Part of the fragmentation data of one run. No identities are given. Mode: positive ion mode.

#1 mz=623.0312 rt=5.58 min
# mz,Abund
125.988,177
147.082,168
175.116,160
184.069,163
194.020,168
267.952,166
283.865,168
287.942,174
294.039,163
305.006,163
351.954,377
353.961,217
393.977,268
401.240,166
411.979,188
415.970,223
416.960,197
455.988,411
472.131,194
477.993,223
540.006,403
621.415,999

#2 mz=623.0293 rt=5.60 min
# mz,Abund
96.078,184
125.992,171
133.076,157
185.074,154
186.961,162
274.924,162
282.948,176
286.894,162
296.262,157
304.950,171
309.980,165
381.097,154
394.966,168
401.981,181
457.012,181
475.927,168
477.991,455
527.286,160
540.003,658
558.012,249
621.417,999
623.034,772

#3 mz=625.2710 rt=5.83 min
# mz,Abund
95.083,140
109.094,89
126.102,101
155.008,86
167.142,79
207.213,82
225.228,83
229.044,99
262.839,91
299.257,999
300.265,185
301.260,103
330.980,89
351.960,79
395.158,94
453.191,107
455.202,85
455.985,129
503.198,81
540.010,107
622.031,969
623.033,235

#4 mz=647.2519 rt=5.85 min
# mz,Abund
158.984,122
176.991,144
195.004,92
195.112,96
251.022,96
256.962,162
267.052,111
269.037,131
274.968,271
299.260,149
300.265,190
308.229,111
313.195,100
324.267,92
330.997,94
335.786,120
349.006,999
350.005,92
351.010,90
409.188,96
557.172,103
644.301,112

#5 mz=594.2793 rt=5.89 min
# mz,Abund
123.112,82
135.009,97
142.029,74
151.150,84
167.165,68
176.920,79
177.127,88
184.128,92
198.055,69
234.983,69
259.136,69
269.216,86
278.015,78
291.006,67
299.259,999
299.297,131
300.262,322
300.337,72
301.179,84
301.258,68
347.232,81
480.352,83

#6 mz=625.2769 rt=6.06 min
# mz,Abund
129.102,95
155.012,176
168.040,107
169.010,112
190.228,90
198.974,104
229.047,96
234.972,99
274.957,117
285.247,170
289.814,93
290.927,131
299.257,999
300.261,292
310.005,93
351.956,104
417.956,91
540.002,197
560.009,96
622.028,899
622.688,96
623.025,277

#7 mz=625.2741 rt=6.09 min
# mz,Abund
98.986,254
105.994,134
142.945,148
217.090,151
222.889,141
229.052,264
230.062,134
243.942,146
261.239,141
285.237,189
291.003,252
299.257,999
300.258,137
415.999,167
430.958,134
439.205,137
490.794,144
539.996,193
558.023,144
622.034,584
622.147,134
623.035,412

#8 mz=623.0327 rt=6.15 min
# mz,Abund
105.986,209
151.147,227
155.009,209
194.205,209
227.120,231
241.143,227
243.191,220
285.952,209
296.081,209
299.257,707
349.974,220
351.951,263
393.981,411
415.964,335
437.192,465
455.985,501
475.990,231
477.987,292
540.006,999
541.019,285
558.019,332
623.033,700

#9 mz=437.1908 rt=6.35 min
# mz,Abund
97.104,92
100.033,94
115.032,79
120.004,87
123.116,85
125.131,97
163.843,74
164.934,107
173.016,60
195.991,77
207.209,79
216.057,79
240.967,79
243.225,92
268.264,175
269.265,104
299.260,999
300.258,117
303.112,92
304.115,58
305.983,50
437.191,74

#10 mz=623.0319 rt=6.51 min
# mz,Abund
123.991,226
125.993,258
135.004,238
150.013,242
204.968,222
243.939,282
300.265,242
315.888,258
333.952,226
349.963,230
350.953,226
352.956,222
407.179,222
435.986,254
455.823,250
455.993,206
477.991,305
516.452,210
540.009,567
603.121,238
621.181,274
623.036,999

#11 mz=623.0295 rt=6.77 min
# mz,Abund
140.994,309
147.067,370
161.013,321
207.993,309
290.926,339
311.947,321
313.117,339
346.040,315
351.922,321
353.952,357
371.983,400
395.960,333
415.965,466
416.952,460
455.987,442
457.003,400
475.994,436
477.984,999
507.300,339
540.009,866
558.032,563
623.031,915

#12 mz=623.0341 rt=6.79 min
# mz,Abund
156.938,305
199.142,223
228.975,215
248.725,235
288.932,260
331.945,351
335.058,244
347.217,281
353.951,367
393.977,244
411.342,210
414.961,248
415.974,400
455.985,227
457.985,371
474.233,231
477.996,244
527.122,223
540.006,454
559.013,210
621.052,248
623.028,999

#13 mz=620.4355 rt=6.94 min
# mz,Abund
89.053,290
125.993,315
133.088,345
133.983,315
150.999,330
159.094,275
176.984,315
203.991,270
206.971,315
241.153,290
247.926,295
321.249,290
351.959,375
353.961,315
414.990,310
415.976,305
455.999,290
477.988,539
481.093,265
540.002,999
541.004,275
565.271,340

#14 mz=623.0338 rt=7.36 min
# mz,Abund
135.004,243
142.945,257
220.223,252
247.932,252
248.925,261
254.933,271
286.972,276
331.959,327
353.942,261
393.068,243
393.974,355
396.928,261
415.963,247
462.066,285
475.998,308
492.196,247
540.002,961
563.147,261
583.613,280
600.094,252
620.368,266
623.035,999

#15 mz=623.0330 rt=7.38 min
# mz,Abund
98.057,308
124.000,218
206.971,281
242.287,245
249.051,335
289.943,308
299.264,227
351.982,245
357.418,227
365.145,254
379.032,272
388.761,254
415.959,214
476.008,419
477.995,593
540.007,999
541.006,392
545.982,263
558.016,763
584.940,241
621.425,218
623.031,865

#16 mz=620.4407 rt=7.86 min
# mz,Abund
61.035,578
128.110,578
185.074,705
189.960,470
242.281,636
289.944,627
291.930,588
311.943,549
317.126,558
322.240,568
331.952,539
393.293,500
413.978,470
417.968,500
455.991,852
476.009,549
476.048,549
477.986,999
478.986,480
496.003,500
498.935,568
540.003,891

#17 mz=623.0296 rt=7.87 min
# mz,Abund
177.129,449
184.960,456
211.931,442
229.056,384
248.979,391
285.959,688
290.924,470
337.109,420
393.972,572
411.971,702
413.978,384
417.456,420
430.022,427
477.989,391
540.009,789
541.007,427
551.102,449
558.023,412
565.111,442
618.637,449
620.433,528
623.029,999

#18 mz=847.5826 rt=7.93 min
# mz,Abund
115.077,87
183.121,94
184.074,999
185.079,94
204.086,87
215.059,105
245.220,97
256.818,89
264.265,87
291.213,104
298.913,89
299.253,123
359.164,128
426.689,128
440.773,97
465.297,91
473.692,94
538.981,102
661.618,138
662.614,172
703.785,104
807.990,178

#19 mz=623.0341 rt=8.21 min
# mz,Abund
86.033,265
124.041,303
125.986,199
135.007,265
176.070,203
186.972,249
227.914,216
229.074,236
264.262,199
274.934,249
305.947,278
306.246,211
331.953,220
336.959,224
349.264,278
393.139,211
477.989,220
495.999,303
540.010,829
541.004,357
558.020,315
623.027,999

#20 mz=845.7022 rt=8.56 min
# mz,Abund
68.975,68
87.046,78
104.103,82
184.073,999
184.108,159
185.071,96
204.081,64
205.193,80
245.048,65
264.265,62
274.964,64
299.260,82
352.280,69
362.914,75
551.518,69
603.532,64
661.617,91
670.676,62
703.652,86
704.666,62
805.639,62
845.707,102

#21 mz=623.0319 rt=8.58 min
# mz,Abund
157.127,274
176.062,163
224.885,229
227.093,185
242.287,237
246.869,174
247.094,192
313.054,218
331.957,200
351.959,226
369.285,211
395.962,166
475.979,200
477.992,322
478.985,174
494.186,174
496.013,244
540.012,400
558.015,370
607.297,185
621.418,170
623.027,999

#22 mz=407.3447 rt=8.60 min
# mz,Abund
80.077,99
86.094,177
122.103,122
124.999,140
133.083,133
136.120,129
137.993,124
184.072,999
185.080,113
216.920,110
222.222,101
250.118,96
262.262,115
264.270,627
265.267,223
265.313,99
302.128,103
304.996,110
330.304,106
350.305,117
351.002,147
368.178,119

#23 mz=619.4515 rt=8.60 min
# mz,Abund
73.108,488
115.079,555
117.088,666
175.133,999
233.176,611
291.217,488
316.185,544
319.257,444
348.299,821
355.938,477
367.274,577
379.272,522
386.686,500
416.206,555
419.310,699
425.306,588
465.336,477
477.294,766
477.985,766
539.997,488
546.641,710
616.577,511

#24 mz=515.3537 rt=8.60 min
# mz,Abund
107.086,140
159.097,135
218.069,54
221.150,105
241.103,86
256.831,77
275.152,142
279.007,70
282.231,61
325.280,96
327.262,103
340.703,96
341.187,112
343.202,126
360.200,75
421.221,149
452.924,100
512.407,72
513.285,124
515.354,999

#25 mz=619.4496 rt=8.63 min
# mz,Abund
115.075,566
117.090,979
119.091,608
137.103,762
175.134,443
178.115,536
224.754,577
233.166,999
257.198,360
287.238,463
346.943,433
388.687,443
410.045,453
416.721,453
429.272,814
455.238,391
458.943,422
504.331,412
530.968,402
539.996,639
560.325,371
575.979,474

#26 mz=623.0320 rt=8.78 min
# mz,Abund
87.040,250
90.979,241
125.091,263
133.085,282
157.124,263
250.911,386
263.093,250
283.179,286
283.263,254
316.174,304
373.957,250
392.048,250
393.974,254
394.010,263
477.997,236
508.953,236
540.004,472
540.315,291
558.022,282
619.917,295
620.371,277
623.035,999

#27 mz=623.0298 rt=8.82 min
# mz,Abund
84.080,551
87.993,439
113.058,600
117.956,392
211.092,416
232.080,432
245.936,424
246.919,464
254.929,424
333.952,504
346.295,472
373.229,400
373.291,464
373.979,400
393.954,488
455.989,488
475.988,416
540.003,959
558.024,711
575.411,439
620.424,543
623.028,999

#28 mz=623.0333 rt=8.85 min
# mz,Abund
123.113,361
164.934,527
184.887,326
241.931,402
269.934,395
290.007,368
291.932,409
339.911,361
353.961,361
374.925,465
381.955,361
393.968,458
415.965,375
455.990,638
475.988,347
503.287,375
541.004,409
558.018,638
559.022,402
619.374,465
620.363,347
623.036,999

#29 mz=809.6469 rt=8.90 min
# mz,Abund
65.013,65
102.902,87
125.002,54
146.980,119
164.926,55
177.116,55
184.073,999
185.077,120
250.172,59
264.281,72
271.227,83
299.260,72
420.315,66
469.267,65
518.744,60
546.357,74
552.026,55
626.565,65
689.691,59
709.629,57
752.589,59
769.486,89

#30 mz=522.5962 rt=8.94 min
# mz,Abund
95.083,108
138.068,101
170.995,79
184.074,86
231.091,86
245.219,100
248.026,93
248.151,89
270.293,94
270.306,82
270.316,98
277.216,70
286.837,93
340.365,76
352.217,64
360.687,62
381.326,74
443.351,64
443.833,89
466.048,81
520.602,64
522.597,999

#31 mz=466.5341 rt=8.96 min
# mz,Abund
119.082,65
184.077,90
195.170,99
202.107,59
209.170,65
240.005,67
243.290,46
294.185,50
295.195,117
295.226,46
321.238,62
337.196,73
377.284,65
385.335,49
403.178,52
423.328,54
426.311,81
443.912,59
466.534,999

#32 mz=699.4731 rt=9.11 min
# mz,Abund
115.073,165
117.090,985
118.093,216
119.090,172
157.105,217
164.009,219
175.133,558
184.073,313
186.124,546
215.144,312
233.175,443
234.180,184
242.285,174
244.163,224
273.190,158
291.214,192
311.294,246
389.252,194
561.473,145
605.552,532
655.416,148
699.476,999

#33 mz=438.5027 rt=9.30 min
# mz,Abund
93.082,133
110.098,149
119.085,149
139.102,96
147.946,151
149.077,121
165.077,130
186.187,151
192.031,98
214.216,130
220.875,128
239.181,133
248.831,110
248.944,98
339.255,103
362.316,91
365.175,107
379.272,101
379.833,137
420.964,94
436.190,103
438.502,999

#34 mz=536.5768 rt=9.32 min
# mz,Abund
127.118,51
137.061,76
151.069,76
225.108,83
259.245,54
270.307,60
281.299,81
282.279,57
284.291,133
284.340,80
285.297,70
293.201,65
317.281,71
326.342,63
403.154,70
443.259,56
478.533,52
494.523,60
509.334,55
515.693,61
520.544,56
536.574,999

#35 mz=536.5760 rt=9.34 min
# mz,Abund
135.000,113
147.116,125
231.899,94
272.323,101
280.263,113
283.294,109
284.295,222
285.298,114
299.303,151
313.332,123
340.358,78
355.380,123
364.165,99
368.880,114
371.167,97
495.268,80
497.019,90
519.365,139
521.569,83
533.393,78
534.394,94
536.575,999

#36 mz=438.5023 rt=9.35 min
# mz,Abund
109.101,92
118.965,85
160.033,73
184.072,86
184.890,60
185.090,99
214.255,93
219.174,104
242.284,60
256.159,67
267.191,80
281.212,71
288.881,54
355.121,83
363.793,67
373.069,40
389.337,64
399.264,76
436.264,59
438.503,999

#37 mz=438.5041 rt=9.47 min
# mz,Abund
107.057,134
134.986,86
142.948,90
151.108,71
159.112,92
214.249,136
217.046,85
242.857,60
284.244,94
307.124,83
311.157,62
313.332,79
313.796,120
334.098,69
344.411,101
353.251,88
359.348,67
385.230,101
403.082,88
419.701,72
436.323,58
438.502,999

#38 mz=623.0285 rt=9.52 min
# mz,Abund
133.080,335
184.889,400
287.962,362
289.956,275
290.925,329
325.008,281
329.947,281
331.002,302
332.943,297
378.289,292
385.210,373
395.962,297
414.966,367
540.008,778
541.001,616
558.012,302
575.392,286
620.352,340
621.322,292
621.392,459
621.453,324
623.030,999

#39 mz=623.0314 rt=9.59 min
# mz,Abund
101.057,814
173.084,543
175.129,572
230.134,592
242.284,436
242.946,465
267.932,417
273.078,475
273.249,611
279.159,407
310.001,504
415.970,533
467.409,543
539.992,611
544.171,407
564.369,417
576.947,572
608.356,592
612.501,475
620.364,999
621.385,446
623.029,737

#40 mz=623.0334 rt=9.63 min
# mz,Abund
104.004,227
175.095,216
202.228,239
262.932,212
270.218,247
287.952,235
311.304,274
331.993,274
352.946,223
395.246,239
416.011,219
455.983,321
477.993,384
477.998,411
478.021,255
495.986,227
518.730,231
540.005,325
620.369,349
620.907,219
621.409,251
623.029,999

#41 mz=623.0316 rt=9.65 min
# mz,Abund
99.077,175
184.882,189
204.977,199
207.944,237
223.132,196
224.060,230
264.281,196
264.925,240
287.952,172
349.231,203
351.963,364
451.187,185
477.990,258
491.292,203
521.732,220
529.466,192
540.008,608
558.022,282
578.386,230
621.362,179
621.414,529
623.032,999

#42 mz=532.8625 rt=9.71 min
# mz,Abund
124.092,789
140.035,644
151.150,631
161.025,762
205.162,802
249.251,710
286.806,670
352.970,710
372.922,749
383.168,618
389.187,644
417.313,868
439.242,710
443.824,697
449.849,592
456.263,592
456.387,592
494.592,999
506.972,789
524.173,710
530.541,749
532.855,592

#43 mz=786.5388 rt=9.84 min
# mz,Abund
87.042,91
117.091,206
117.116,78
157.102,72
175.135,182
184.073,999
185.076,64
186.076,79
186.126,205
203.120,61
215.140,157
233.173,192
234.183,62
273.183,65
322.133,63
336.806,72
366.277,64
371.243,64
429.304,63
551.382,62
690.668,113
727.683,62

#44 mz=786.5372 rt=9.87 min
# mz,Abund
58.055,74
104.105,83
117.090,191
172.880,73
175.133,139
176.128,90
184.073,999
185.080,118
186.097,74
186.123,144
215.148,155
215.259,76
233.176,145
233.205,85
234.181,79
261.168,94
291.211,71
302.209,90
311.209,87
506.328,142
706.413,72
786.535,165

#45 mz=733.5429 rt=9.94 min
# mz,Abund
56.988,147
115.077,171
143.019,135
155.179,130
184.074,115
185.079,124
228.936,111
256.824,117
268.088,102
355.320,100
427.334,115
486.733,102
521.464,102
522.322,124
571.341,113
590.505,98
591.576,233
593.545,115
662.285,100
731.484,117
731.802,107
733.539,999

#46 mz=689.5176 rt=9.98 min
# mz,Abund
88.045,126
162.125,135
164.016,140
203.127,130
227.132,130
230.140,151
240.270,174
242.934,135
268.258,128
281.179,121
299.260,126
312.301,128
319.217,130
341.199,123
369.296,121
432.267,128
550.489,121
551.506,137
555.469,123
686.436,126
686.491,151
689.513,999

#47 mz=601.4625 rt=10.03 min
# mz,Abund
134.091,139
160.041,107
190.094,149
200.865,107
205.105,132
247.016,137
256.108,117
256.808,107
257.714,137
272.888,96
291.196,102
299.267,98
369.280,113
370.324,90
372.170,102
417.252,102
455.326,107
537.035,109
565.346,100
590.355,124
599.640,111
601.466,999

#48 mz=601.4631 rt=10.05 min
# mz,Abund
139.149,90
179.031,82
179.066,113
205.111,72
207.114,82
219.136,89
242.274,130
254.244,105
255.228,67
285.186,118
290.966,75
313.265,79
333.299,79
337.967,72
397.035,71
416.372,97
435.198,75
463.738,80
478.089,84
539.502,77
558.525,79
601.466,999

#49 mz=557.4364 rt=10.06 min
# mz,Abund
95.087,160
140.963,167
168.148,120
221.070,150
243.290,139
254.288,126
273.193,141
282.280,118
296.324,133
301.134,130
311.069,133
333.168,109
357.123,139
379.241,145
458.338,92
474.886,88
492.994,111
515.291,90
515.332,137
552.718,83
555.502,94
557.437,999

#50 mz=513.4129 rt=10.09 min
# mz,Abund
88.078,128
98.917,97
125.131,128
223.215,113
242.277,103
268.310,120
272.238,122
283.290,150
284.811,103
309.977,118
316.043,105
338.249,132
338.395,118
343.825,107
359.819,111
424.471,99
492.451,103
492.557,134
505.541,115
510.304,109
510.559,523
513.413,999

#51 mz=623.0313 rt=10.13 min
# mz,Abund
99.077,542
183.170,534
242.274,560
269.262,594
278.728,482
292.909,482
327.856,594
330.958,517
389.176,612
394.027,525
415.968,560
416.015,482
477.988,586
490.512,655
491.305,491
494.008,517
540.001,827
558.005,612
558.040,560
579.344,542
579.375,500
623.029,999

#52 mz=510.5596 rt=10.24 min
# mz,Abund
82.950,159
253.104,134
254.289,164
256.261,223
256.310,139
282.277,216
282.316,271
283.262,121
284.297,123
285.297,123
301.165,155
365.961,143
384.672,121
392.269,121
397.713,162
414.079,118
457.280,148
492.564,146
492.597,166
507.326,141
508.582,999
510.560,906

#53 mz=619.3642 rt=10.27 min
# mz,Abund
242.287,279
259.107,385
284.810,279
285.290,307
285.939,402
310.933,363
321.156,335
340.134,335
456.005,419
456.060,340
458.964,301
460.899,352
475.993,497
477.980,312
478.015,301
511.341,307
533.365,318
540.004,514
573.361,608
616.589,391
617.388,335
619.366,999

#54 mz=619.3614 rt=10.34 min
# mz,Abund
102.067,305
106.960,260
175.143,245
176.989,280
189.930,295
190.903,260
245.954,330
256.267,295
283.711,265
356.963,300
439.046,325
445.383,405
524.405,250
540.004,644
546.896,335
567.319,310
573.376,410
616.580,305
617.391,310
617.477,295
617.581,350
619.370,999

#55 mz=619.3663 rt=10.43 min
# mz,Abund
82.948,237
134.103,194
168.896,213
199.173,276
242.844,201
245.005,245
266.123,221
282.278,253
284.827,225
285.139,225
289.953,253
338.340,225
345.766,253
402.272,225
474.462,209
502.979,233
540.013,272
558.020,336
559.523,221
584.079,201
616.585,367
619.362,999

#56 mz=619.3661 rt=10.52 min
# mz,Abund
82.945,225
85.100,325
187.029,275
243.936,252
256.270,220
287.133,266
357.181,280
391.965,280
413.969,252
475.979,261
477.982,353
479.354,316
540.022,302
558.037,403
559.525,674
560.526,266
573.348,225
603.029,266
608.999,261
616.568,312
617.527,247
619.366,999

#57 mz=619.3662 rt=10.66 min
# mz,Abund
101.069,256
203.973,235
216.100,304
228.235,300
233.178,221
286.318,226
346.321,217
413.206,252
475.989,274
501.281,313
515.309,226
517.296,265
540.013,287
559.517,413
560.517,248
573.355,421
575.864,226
610.716,295
615.571,239
616.586,613
617.491,265
619.369,999

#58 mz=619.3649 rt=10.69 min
# mz,Abund
131.030,243
212.918,289
264.116,275
283.118,202
296.337,215
390.911,220
401.256,270
434.298,225
460.344,206
466.914,261
477.514,280
540.008,225
540.975,220
541.015,289
558.017,463
559.508,586
560.519,307
561.039,202
561.345,211
582.354,243
617.405,275
619.374,999

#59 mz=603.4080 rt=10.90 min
# mz,Abund
69.036,106
133.090,103
215.126,114
263.161,137
317.218,116
343.110,194
343.796,121
363.221,114
371.232,129
403.114,126
429.342,101
430.203,119
457.182,163
475.307,108
509.142,114
543.467,108
544.515,108
557.503,114
569.457,101
591.390,101
601.517,274
603.412,999

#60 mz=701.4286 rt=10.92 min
# mz,Abund
101.069,96
165.168,118
195.007,90
216.920,85
314.205,85
321.145,86
355.069,85
402.248,107
415.302,83
448.123,86
473.371,85
497.275,83
499.432,107
520.956,111
540.347,98
579.256,98
646.376,115
689.446,85
698.442,90
699.483,100
699.525,118
701.431,999

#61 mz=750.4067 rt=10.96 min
# mz,Abund
176.136,116
214.252,89
220.958,98
226.943,96
233.169,96
283.819,114
286.332,92
360.325,102
534.661,109
574.444,116
593.107,98
606.598,92
693.346,89
695.358,114
709.380,999
710.389,410
711.378,373
711.453,98
712.384,288
747.485,161
748.514,118
748.625,89

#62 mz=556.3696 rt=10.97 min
# mz,Abund
76.874,739
82.943,782
133.087,622
165.928,594
174.100,999
177.108,695
184.893,652
198.859,883
207.206,739
208.889,724
210.155,854
215.972,753
227.195,579
269.294,608
311.292,869
346.788,652
469.406,739
517.383,637
522.591,854
530.336,608
553.612,709
554.529,811

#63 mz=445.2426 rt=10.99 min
# mz,Abund
90.975,92
98.982,140
105.032,75
151.145,94
173.097,96
280.177,96
299.192,75
301.220,84
311.291,86
313.086,92
341.197,203
342.205,67
353.248,73
387.195,111
399.235,165
400.246,157
409.120,77
443.146,180
443.201,63
443.327,77
445.241,999

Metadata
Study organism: Homo sapiens
Mass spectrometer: maXis
Preparation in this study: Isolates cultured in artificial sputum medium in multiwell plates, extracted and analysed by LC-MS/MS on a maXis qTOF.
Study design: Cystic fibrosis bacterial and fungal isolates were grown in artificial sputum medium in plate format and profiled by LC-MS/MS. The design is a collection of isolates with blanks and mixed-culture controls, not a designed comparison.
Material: culture
Medium: artificial sputum medium
Dataset: CF Strains ASM Media
Tags: Cystic Fibrosis, isolates, pathogen
